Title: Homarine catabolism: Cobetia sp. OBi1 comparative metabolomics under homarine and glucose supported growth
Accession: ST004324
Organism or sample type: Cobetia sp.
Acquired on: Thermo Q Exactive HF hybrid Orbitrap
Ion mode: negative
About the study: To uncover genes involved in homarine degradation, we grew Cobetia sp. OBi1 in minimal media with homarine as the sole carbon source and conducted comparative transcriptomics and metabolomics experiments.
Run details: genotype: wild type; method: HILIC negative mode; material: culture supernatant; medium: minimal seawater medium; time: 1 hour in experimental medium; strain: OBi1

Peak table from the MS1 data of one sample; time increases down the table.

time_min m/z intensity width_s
12.46 133.040 1.5e5 20
12.46 184.062 1.5e5 12
12.46 146.035 1.5e5 19
12.46 173.046 1.4e5 13
12.46 166.062 1.3e5 19
12.46 134.072 1.3e5 7
12.46 76.987 1.2e5 10
12.46 150.030 1.2e5 4
12.46 119.024 1.2e5 6
12.46 164.046 1.0e5 28
12.46 161.083 1.0e5 21
12.46 127.050 1.0e5 12
12.46 375.120 9.8e4 11
12.46 174.067 9.6e4 9
12.46 203.093 9.4e4 6
12.46 76.003 9.2e4 15
12.46 164.082 8.9e4 15
12.46 140.046 8.7e4 23
12.46 191.094 8.2e4 29
12.46 204.089 8.2e4 9
12.46 228.089 8.0e4 12
12.46 191.057 7.6e4 11
12.46 84.019 7.2e4 10
12.46 176.046 7.1e4 6
12.46 135.030 7.0e4 14
12.47 96.976 4.5e5 42
12.47 118.040 4.0e5 10
12.47 201.078 1.3e5 27
12.47 119.061 1.0e5 12
12.47 138.030 1.0e5 25
12.47 158.072 9.4e4 13
12.47 98.035 7.8e4 13
12.47 397.114 6.3e4 11
12.47 459.114 5.6e4 8
12.49 61.009 6.8e4 24
12.50 351.143 7.4e4 11
12.50 112.014 6.8e4 14
12.50 68.024 6.0e4 15
12.50 143.071 5.5e4 21
12.52 163.024 9.0e4 15
12.52 174.962 5.6e4 13
12.53 159.011 7.8e4 26
12.53 110.024 5.4e4 8
12.57 174.078 5.6e4 10
12.58 61.001 3.8e5 13
12.58 88.003 1.9e5 83
12.58 71.013 9.5e4 36
12.58 135.035 5.8e4 37
12.60 65.997 2.9e5 4
12.60 124.051 2.7e5 12
12.60 100.039 1.5e5 13
12.60 183.067 1.1e5 14
12.60 122.967 1.0e5 33
12.60 120.019 9.9e4 19
12.60 128.034 9.3e4 14
12.60 175.024 5.9e4 10
12.61 152.986 1.7e5 17
12.61 110.043 1.1e5 30
12.61 100.003 9.7e4 20
12.61 297.154 6.3e4 7
12.61 113.023 5.3e4 11
12.63 215.002 1.0e5 14
12.63 150.030 7.4e4 10
12.63 351.041 5.6e4 8
12.63 102.019 5.1e4 21
12.64 82.960 9.0e4 33
12.66 117.928 5.1e4 6
12.69 129.055 9.6e4 46
12.69 191.057 6.3e4 6
12.71 161.045 2.8e5 4
12.71 99.008 1.1e5 26
12.71 239.088 9.0e4 26
12.71 276.932 8.5e4 31
12.73 95.975 7.0e4 21
12.74 228.932 1.1e5 17
12.74 158.016 9.4e4 10
12.74 234.933 7.5e4 23
12.76 206.163 8.7e4 6
12.77 184.938 8.9e4 31
12.79 140.965 1.2e5 35
12.79 339.200 7.7e4 6
12.79 299.067 7.3e4 6
12.79 135.067 5.1e4 9
12.79 174.962 5.0e4 8
12.80 222.915 1.1e5 59
12.80 320.896 8.7e4 22
12.80 248.080 7.2e4 7
12.82 61.002 2.8e5 9
12.82 117.928 6.1e4 11
12.82 101.035 5.7e4 18
12.82 178.062 5.5e4 8
12.84 144.975 8.6e4 19
12.84 166.957 8.0e4 66
12.85 201.078 8.4e4 10
12.85 108.039 7.5e4 21
12.85 84.019 7.4e4 21
12.85 272.884 7.0e4 13
12.85 162.078 6.2e4 12
12.87 358.881 9.1e4 12
12.89 161.083 8.3e4 12
12.89 174.067 7.8e4 10
12.89 119.061 7.2e4 13
12.89 146.055 6.1e4 9
12.90 162.960 1.4e5 35
12.92 139.937 7.5e4 44
12.92 185.010 6.2e4 22
12.93 113.024 7.1e4 8
12.95 180.958 1.2e5 28
12.95 133.059 1.1e5 50
12.95 72.992 9.5e4 17
12.95 210.079 9.3e4 29
12.95 225.089 6.9e4 15
12.95 117.091 6.6e4 31
12.95 191.057 6.2e4 7
12.97 123.019 7.1e4 9
12.98 216.089 7.2e4 8
12.98 339.200 6.0e4 17
13.00 124.051 2.3e5 8
13.00 78.966 7.9e4 13
13.00 174.078 6.4e4 12
13.00 186.988 6.1e4 7
13.01 227.202 6.5e4 16
13.03 180.981 1.4e5 19
13.03 100.490 1.3e5 7
13.05 262.961 1.8e5 18
13.05 283.630 7.5e4 10
13.05 152.035 7.3e4 9
13.08 95.013 8.5e4 18
13.08 159.011 5.7e4 20
13.09 156.996 9.2e4 28
13.09 293.177 7.6e4 53
13.11 171.983 1.9e5 17
13.11 202.990 1.8e5 22
13.11 204.998 8.2e4 7
13.11 158.975 6.3e4 17
13.12 222.968 4.2e5 19
13.12 141.000 2.7e5 20
13.12 79.956 1.3e5 10
13.12 220.976 1.1e5 15
13.12 249.970 7.4e4 61
13.14 424.963 3.7e5 13
13.14 461.034 1.2e5 10
13.14 285.965 1.0e5 19
13.14 256.944 9.2e4 10
13.14 473.283 8.1e4 11
13.14 478.926 7.6e4 8
13.14 215.998 7.4e4 8
13.14 376.949 6.1e4 15
13.16 131.036 4.2e5 8
13.16 204.497 3.9e5 22
13.16 100.986 1.4e5 8
13.16 185.083 1.2e5 39
13.16 225.089 1.2e5 19
13.16 89.013 1.0e5 36
13.16 158.047 9.0e4 6
13.16 218.960 8.1e4 9
13.16 102.055 7.6e4 14
13.16 200.094 6.9e4 29
13.17 452.930 2.6e5 19
13.19 100.490 2.0e5 11
13.19 181.328 1.6e5 21
13.19 375.953 9.5e4 20
13.19 206.163 8.4e4 28
13.19 144.975 7.3e4 9
13.19 112.039 7.3e4 6
13.19 425.966 7.2e4 6
13.20 79.956 1.4e5 8
13.20 238.942 5.8e4 11
13.22 63.961 5.9e4 16
13.22 155.946 5.7e4 8
13.22 248.080 5.0e4 6
13.23 124.051 2.9e5 7
13.23 212.132 9.7e4 13
13.23 116.034 7.8e4 8
13.25 100.986 8.3e4 8
13.25 152.035 7.6e4 11
13.27 222.008 7.1e4 17
13.27 136.948 6.7e4 9
13.27 71.013 6.1e4 8
13.28 165.078 9.8e4 33
13.28 215.083 6.2e4 20
13.30 258.922 2.0e5 55
13.31 141.000 2.5e5 14
13.31 161.083 1.1e5 36
13.31 135.035 6.8e4 28
13.33 168.981 9.1e4 16
13.33 111.937 7.2e4 20
13.33 220.936 5.0e4 6
13.34 188.939 9.9e4 16
13.34 191.094 8.5e4 32
13.34 228.089 7.2e4 11
13.36 200.094 8.4e4 5
13.36 146.055 7.0e4 21
13.36 203.056 6.2e4 26
13.36 156.056 6.2e4 7
13.36 176.082 5.6e4 5
13.36 196.063 5.5e4 4
13.36 124.028 5.4e4 16
13.38 96.976 2.7e5 107
13.38 320.896 9.4e4 19
13.38 119.061 8.8e4 20
13.38 276.932 8.3e4 26
13.38 228.932 6.4e4 22
13.38 158.016 5.8e4 10
13.39 298.914 1.3e5 25
13.39 411.058 8.9e4 30
13.39 121.044 7.2e4 17
13.41 198.954 1.2e5 49
13.41 123.019 1.2e5 16
13.41 61.027 8.9e4 28
13.41 180.958 8.8e4 15
13.41 84.019 8.8e4 13
13.41 98.035 6.2e4 9
13.41 115.014 5.8e4 15
13.42 117.091 7.9e4 20
13.45 184.938 9.5e4 29
13.45 257.925 6.7e4 17
13.45 93.017 6.4e4 12
13.47 152.035 7.3e4 14
13.48 113.024 5.4e4 9
13.48 136.948 4.8e4 8
13.52 107.043 2.9e5 31
13.52 107.024 2.6e5 7
13.52 147.067 2.2e5 17
13.52 108.019 2.1e5 10
13.52 134.072 1.2e5 29
13.52 164.082 1.1e5 30
13.52 94.004 9.4e4 4
13.52 138.030 9.1e4 33
13.52 108.039 8.0e4 31
13.52 169.051 5.5e4 12
13.53 130.040 4.3e5 20
13.53 122.035 4.2e5 7
13.53 186.078 3.0e5 8
13.53 138.067 2.4e5 22
13.53 116.025 1.9e5 4
13.53 135.056 1.3e5 23
13.53 228.089 1.3e5 20
13.53 158.047 1.1e5 14
13.53 146.035 1.1e5 14
13.53 272.884 1.1e5 29
13.53 174.067 1.0e5 24
13.53 200.094 1.0e5 19
13.53 96.008 9.8e4 31
13.53 140.046 9.0e4 41
13.53 204.089 8.3e4 8
13.53 158.072 7.1e4 13
13.53 95.975 6.5e4 6
13.53 138.941 5.3e4 15
13.56 194.906 3.2e5 36
13.58 216.981 2.9e5 19
13.58 157.011 1.5e5 15
13.58 222.008 9.3e4 11
13.58 183.067 9.0e4 53
13.58 235.122 8.2e4 28
13.58 82.960 5.2e4 12
13.59 293.176 8.3e4 18
13.59 339.201 7.7e4 24
13.59 136.939 7.7e4 7
13.59 195.906 5.8e4 15
13.59 165.041 5.2e4 19
13.61 158.934 1.7e5 22
13.61 270.926 1.1e5 9
13.63 144.056 1.6e5 7
13.63 239.088 7.1e4 21
13.63 192.910 6.5e4 22
13.64 163.062 4.5e5 8
13.64 159.067 3.5e5 15
13.64 90.009 2.4e5 14
13.64 162.067 2.2e5 6
13.64 161.046 1.3e5 7
13.64 202.073 1.3e5 6
13.64 128.034 7.7e4 25
13.66 118.040 4.2e5 12
13.66 122.035 3.3e5 8
13.66 175.062 3.1e5 7
13.66 187.062 1.9e5 17
13.66 172.062 1.9e5 5
13.66 160.051 1.6e5 4
13.66 133.040 1.4e5 7
13.66 210.078 1.3e5 9
13.66 119.061 1.3e5 6
13.66 216.089 1.2e5 36
13.66 119.024 1.2e5 21
13.66 196.062 9.9e4 15
13.66 230.105 8.7e4 8
13.66 193.073 7.6e4 6
13.66 224.907 6.5e4 6
13.66 99.008 6.5e4 7
13.66 117.091 6.1e4 18
13.66 156.056 5.9e4 8
13.66 149.009 5.6e4 9
13.66 151.051 5.2e4 5
13.67 121.044 8.4e4 16
13.69 71.013 9.4e4 28
13.70 172.007 8.7e4 37
13.72 208.937 8.8e4 11
13.74 288.950 4.0e5 14
13.74 230.997 3.4e5 16
13.74 209.976 1.1e5 12
13.74 287.954 9.2e4 14
13.74 61.009 6.0e4 7
13.75 184.991 2.0e5 15
13.75 164.046 9.4e4 62
13.75 72.992 8.8e4 15
13.75 366.928 8.0e4 13
13.75 100.003 7.0e4 13
13.75 173.957 6.9e4 8
13.75 200.965 6.7e4 7
13.75 127.050 6.0e4 8
13.78 136.948 7.2e4 17
13.80 114.994 1.7e5 17
13.80 262.954 1.7e5 15
13.80 249.971 7.2e4 12
13.81 226.003 8.3e4 7
13.81 185.999 6.4e4 11
13.83 200.997 7.7e4 27
13.86 270.926 2.7e5 6
13.86 336.859 1.8e5 21
13.86 95.951 6.8e4 24
13.88 252.915 2.2e5 6
13.88 136.939 1.3e5 29
13.88 356.889 9.0e4 6
13.88 232.883 8.4e4 4
13.88 238.891 8.0e4 10
13.89 61.115 2.6e5 7
13.89 314.865 1.2e5 19
13.89 218.905 9.0e4 25
13.89 180.981 7.9e4 8
13.89 135.035 7.1e4 7
13.91 212.877 1.3e5 45
13.91 102.055 8.1e4 31
13.92 684.972 1.1e5 15
13.92 216.089 9.8e4 28
13.92 146.024 8.0e4 246
13.92 61.009 7.3e4 8
13.94 409.002 4.8e5 16
13.94 206.163 9.4e4 52
13.94 61.017 8.2e4 8
13.95 196.885 1.9e5 11
13.95 254.895 1.4e5 7
13.97 259.840 2.9e5 11
13.97 171.139 1.0e5 5
13.97 96.712 7.5e4 7
13.97 63.961 6.2e4 7
13.99 121.051 4.5e5 10
13.99 134.035 4.0e5 9
13.99 111.055 2.6e5 26
13.99 528.951 1.7e5 17
13.99 506.970 8.7e4 10
13.99 200.997 7.4e4 28
14.00 131.036 4.5e5 7
14.00 66.009 3.7e5 7
14.00 159.067 3.5e5 10
14.00 79.956 2.9e5 20
14.00 162.067 2.2e5 13
14.00 175.062 2.1e5 11
14.00 173.083 1.6e5 15
14.00 152.917 1.5e5 25
14.00 134.072 1.3e5 13
14.00 152.046 1.3e5 8
14.00 314.877 1.2e5 17
14.00 166.062 1.0e5 9
14.00 164.046 9.9e4 44
14.00 120.019 9.9e4 6
14.00 284.268 9.5e4 18
14.00 89.013 9.0e4 10
14.00 232.874 9.0e4 19
14.00 283.630 8.4e4 27
14.00 134.915 8.3e4 20
14.00 165.078 7.7e4 26
14.00 123.019 7.2e4 8
14.02 195.927 2.5e5 12
14.02 176.916 2.1e5 6
14.02 211.278 1.4e5 30
14.02 184.062 1.2e5 10
14.02 61.027 1.0e5 39
14.02 97.207 8.8e4 11
14.02 165.041 7.8e4 8
14.02 124.054 7.0e4 13
14.03 330.843 1.2e5 18
14.03 203.094 7.7e4 9
14.05 164.082 1.0e5 11
14.05 228.089 7.3e4 5
14.06 105.045 4.6e5 10
14.06 130.040 4.5e5 9
14.06 146.072 2.2e5 10
14.06 144.056 2.2e5 9
14.06 218.944 1.7e5 9
14.06 198.078 1.5e5 17
14.06 225.089 1.0e5 20
14.06 119.061 9.4e4 16
14.06 492.881 8.1e4 6
14.06 139.051 7.8e4 11
14.08 82.029 4.7e5 10
14.08 133.051 3.7e5 10
14.08 95.024 3.7e5 8
14.08 110.035 3.5e5 8
14.08 75.008 3.2e5 34
14.08 93.008 2.8e5 6
